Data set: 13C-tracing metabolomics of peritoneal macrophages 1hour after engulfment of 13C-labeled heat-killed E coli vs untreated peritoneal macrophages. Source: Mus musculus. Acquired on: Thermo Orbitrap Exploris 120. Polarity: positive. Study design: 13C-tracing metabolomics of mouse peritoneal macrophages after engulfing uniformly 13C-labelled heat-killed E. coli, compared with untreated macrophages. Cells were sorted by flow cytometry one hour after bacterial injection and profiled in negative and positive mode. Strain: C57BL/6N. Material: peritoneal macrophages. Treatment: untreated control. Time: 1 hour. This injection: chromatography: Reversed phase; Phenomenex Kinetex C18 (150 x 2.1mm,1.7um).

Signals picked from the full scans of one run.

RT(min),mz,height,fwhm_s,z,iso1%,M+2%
0.57,146.165,1.0e6,4,1,8,-
0.57,133.097,4.9e5,1,-,-,-
0.57,325.092,3.6e5,1,-,-,-
0.57,130.086,2.6e5,1,-,-,-
0.57,116.071,1.5e5,2,-,-,-
0.57,276.155,1.4e5,1,-,-,-
0.57,153.133,1.2e5,1,-,-,-
0.57,89.108,1.2e5,3,-,-,-
0.57,154.075,7.0e4,1,-,-,-
0.57,325.161,6.8e4,1,-,-,-
0.57,152.947,8.7e5,1,-,-,-
0.57,156.077,3.3e5,2,-,-,-
0.57,170.958,2.7e5,1,-,-,-
0.57,282.905,2.6e5,1,-,-,-
0.57,486.867,1.7e5,1,-,-,-
0.57,263.146,1.4e5,4,-,-,-
0.57,115.087,5.8e4,1,-,-,-
0.58,492.884,1.0e6,2,-,-,-
0.58,560.872,8.8e5,1,-,-,-
0.58,340.932,7.2e5,1,-,-,-
0.58,628.859,7.1e5,1,-,-,-
0.58,408.919,7.0e5,1,-,-,-
0.58,204.957,6.6e5,1,-,-,-
0.58,696.847,6.3e5,1,-,-,-
0.58,764.834,5.4e5,1,-,-,-
0.58,476.907,4.8e5,2,-,-,-
0.58,544.894,4.4e5,2,-,-,-
0.58,832.821,4.1e5,1,-,-,-
0.58,612.882,3.9e5,1,-,-,-
0.58,188.176,3.5e5,2,-,-,-
0.58,245.186,3.3e5,2,-,-,-
0.58,680.869,3.0e5,1,-,-,-
0.58,191.077,2.9e5,2,-,-,-
0.58,900.809,2.7e5,1,-,-,-
0.58,748.857,2.6e5,1,-,-,-
0.58,193.974,1.9e5,2,-,-,-
0.58,372.883,1.8e5,1,-,-,-
0.58,816.844,1.8e5,1,-,-,-
0.58,639.855,1.8e5,1,-,-,-
0.58,134.069,1.6e5,2,-,-,-
0.58,968.796,1.6e5,1,-,-,-
0.58,691.866,1.4e5,1,-,-,-
0.58,169.095,1.3e5,1,-,-,-
0.58,313.036,1.0e5,1,-,-,-
0.58,123.594,7.2e4,1,-,-,-
0.58,306.894,7.2e4,1,-,-,-
0.58,155.079,6.3e4,1,-,-,-
0.58,425.215,1.2e6,2,1,22,-
0.58,733.849,4.6e5,1,-,-,-
0.58,699.855,4.2e5,1,-,-,-
0.58,767.842,3.9e5,1,-,-,-
0.58,801.836,3.3e5,1,-,-,-
0.58,365.193,3.2e5,2,1,22,-
0.58,665.861,3.2e5,1,-,-,-
0.58,775.829,3.1e5,1,-,-,-
0.58,631.868,3.0e5,1,-,-,-
0.58,441.189,3.0e5,2,-,-,-
0.58,835.830,2.8e5,1,-,-,-
0.58,869.824,2.8e5,1,-,-,-
0.58,707.842,2.7e5,1,-,-,-
0.58,673.848,2.6e5,1,1,51,-
0.58,741.836,2.5e5,1,-,-,-
0.58,177.061,2.3e5,2,-,-,-
0.58,809.823,2.2e5,1,1,35,-
0.58,903.817,2.1e5,1,-,-,-
0.58,843.817,2.0e5,1,-,-,-
0.58,877.810,2.0e5,1,-,-,-
0.58,440.870,1.9e5,2,-,-,-
0.58,749.822,1.7e5,1,-,-,-
0.58,508.858,1.7e5,2,-,-,-
0.58,911.804,1.6e5,1,-,-,-
0.58,712.820,1.6e5,1,-,-,-
0.58,597.874,1.5e5,1,-,-,-
0.58,937.811,1.5e5,1,-,-,-
0.58,327.051,1.5e5,1,-,-,-
0.58,576.845,1.5e5,1,-,-,-
0.58,644.833,1.5e5,1,-,-,-
0.58,725.860,1.1e5,1,-,-,-
0.58,780.808,1.1e5,1,-,-,-
0.58,657.873,1.0e5,1,-,-,-
0.58,666.363,1.0e5,1,-,-,-
0.58,178.059,9.2e4,1,-,-,-
0.58,827.841,8.4e4,1,-,-,-
0.59,820.819,1.1e6,1,1,21,-
0.59,106.951,9.9e5,1,-,-,-
0.59,948.807,8.8e5,1,-,-,-
0.59,974.814,8.4e5,1,-,-,-
0.59,745.346,7.5e5,1,2,67,-
0.59,940.820,7.4e5,1,-,-,-
0.59,703.365,7.2e5,1,-,-,-
0.59,189.160,6.8e5,2,1,9,-
0.59,711.352,6.8e5,1,-,-,-
0.59,669.372,6.7e5,1,-,-,-
0.59,737.359,5.8e5,1,-,-,-
0.59,70.542,5.8e5,1,-,-,-
0.59,78.096,5.5e5,1,-,-,-
0.59,839.340,4.3e5,1,-,-,-
0.59,873.334,4.2e5,1,2,57,-
0.59,881.321,4.0e5,1,2,70,-
0.59,643.365,4.0e5,1,2,62,-
0.59,85.651,3.8e5,1,-,-,-
0.59,601.384,3.8e5,1,-,-,-
0.59,907.328,3.7e5,1,2,121,-
0.59,813.333,3.6e5,1,2,77,-
0.59,821.321,3.3e5,1,2,71,-
0.59,93.205,2.8e5,1,-,-,-
0.59,219.083,2.7e5,2,-,-,-
0.59,889.308,2.7e5,1,-,-,-
0.59,949.309,2.7e5,1,-,-,-
0.59,855.314,2.7e5,1,2,159,-
0.59,574.876,2.4e5,1,-,-,-
0.59,197.101,2.4e5,2,-,-,-
0.59,156.042,2.1e5,2,-,-,-
0.59,964.782,1.9e5,1,-,-,-
0.59,100.759,1.6e5,1,-,-,-
0.59,74.319,1.5e5,1,-,-,-
0.59,783.816,1.3e5,1,-,-,-
0.59,861.834,1.3e5,1,-,-,-
0.59,355.058,1.1e5,1,-,-,-
0.59,181.139,1.1e5,1,-,-,-
0.59,72.081,1.1e5,3,-,-,-
0.59,176.936,1.0e5,1,-,-,-
0.59,919.790,8.0e4,1,-,-,-
0.59,185.115,7.4e4,2,-,-,-
0.59,130.905,6.9e4,6,-,-,-
0.59,752.831,1.2e6,1,-,-,-
0.59,684.844,1.2e6,1,1,27,-
0.59,258.899,1.1e6,1,-,-,-
0.59,914.813,1.1e6,1,1,22,-
0.59,608.869,9.5e5,1,-,-,-
0.59,888.806,7.9e5,1,-,-,-
0.59,122.925,6.9e5,1,-,-,-
0.59,394.874,6.7e5,1,-,-,-
0.59,462.862,6.6e5,1,-,-,-
0.59,779.340,6.4e5,1,2,61,-
0.59,734.812,6.1e5,1,-,-,-
0.59,666.825,5.5e5,1,-,-,-
0.59,805.347,5.5e5,1,-,-,-
0.59,771.353,5.4e5,1,-,-,-
0.59,847.327,5.2e5,1,2,80,-
0.59,530.849,5.2e5,1,-,-,-
0.59,677.358,4.9e5,1,2,81,-
0.59,956.794,4.9e5,1,-,-,-
0.59,794.812,4.8e5,1,-,-,-
0.59,598.837,4.7e5,1,-,-,-
0.59,635.378,4.6e5,1,-,-,-
0.59,802.800,4.3e5,1,-,-,-
0.59,726.825,4.1e5,1,-,-,-
0.59,326.887,4.1e5,1,-,-,-
0.59,719.339,4.0e5,1,2,117,-
0.59,616.856,3.9e5,1,-,-,-
0.59,870.787,3.8e5,1,-,-,-
0.59,896.794,3.5e5,1,-,-,-
0.59,941.322,3.1e5,1,-,-,-
0.59,862.800,3.0e5,1,-,-,-
0.59,753.333,3.0e5,1,-,-,-
0.59,787.327,2.8e5,1,-,-,-
0.59,190.912,2.4e5,1,-,-,-
0.59,265.112,2.4e5,2,-,-,-
0.59,658.838,2.2e5,1,1,48,-
0.59,140.068,2.1e5,4,-,-,-
0.59,685.346,2.0e5,1,-,-,-
0.59,567.390,1.4e5,1,-,-,-
0.59,218.186,1.3e5,1,-,-,-
0.59,293.209,1.2e5,1,-,-,-
0.59,193.131,1.0e5,2,-,-,-
0.59,291.193,5.7e4,2,-,-,-
0.60,487.032,6.8e5,1,-,-,-
0.60,760.820,6.7e5,1,1,25,-
0.60,144.063,5.5e5,1,-,-,-
0.60,828.807,5.2e5,1,1,21,-
0.60,697.850,2.7e5,2,-,-,-
0.60,765.837,1.3e5,2,-,-,-
0.60,124.923,1.1e5,1,-,-,-
0.60,237.973,7.4e5,1,-,-,-
0.60,277.062,5.5e5,2,-,-,-
0.60,299.044,4.0e5,1,-,-,-
0.60,185.990,3.6e5,1,-,-,-
0.60,207.972,3.4e5,1,-,-,-
0.60,150.014,2.2e5,1,-,-,-
0.61,206.894,1.1e6,1,-,-,-
0.61,206.055,8.7e5,1,-,-,-
0.61,208.891,8.1e5,1,-,-,-
0.61,122.081,7.4e5,2,-,-,-
0.61,169.058,6.1e5,1,-,-,-
0.61,191.040,5.3e5,1,-,-,-
0.61,90.055,5.3e5,2,-,-,-
0.61,164.008,5.2e5,1,-,-,-
0.61,106.050,4.2e5,1,-,-,-
0.61,341.028,3.6e5,1,-,-,-
0.61,295.932,3.2e5,1,-,-,-
0.61,150.000,3.2e5,2,-,-,-
0.61,222.868,2.9e5,1,-,-,-
0.61,257.949,2.5e5,1,-,-,-
0.61,408.085,2.4e5,1,-,-,-
0.61,403.029,2.2e5,1,-,-,-
0.61,177.025,2.1e5,1,-,-,-
0.61,430.066,2.1e5,1,-,-,-
0.61,302.829,2.0e5,1,-,-,-
0.61,133.061,2.0e5,1,-,-,-
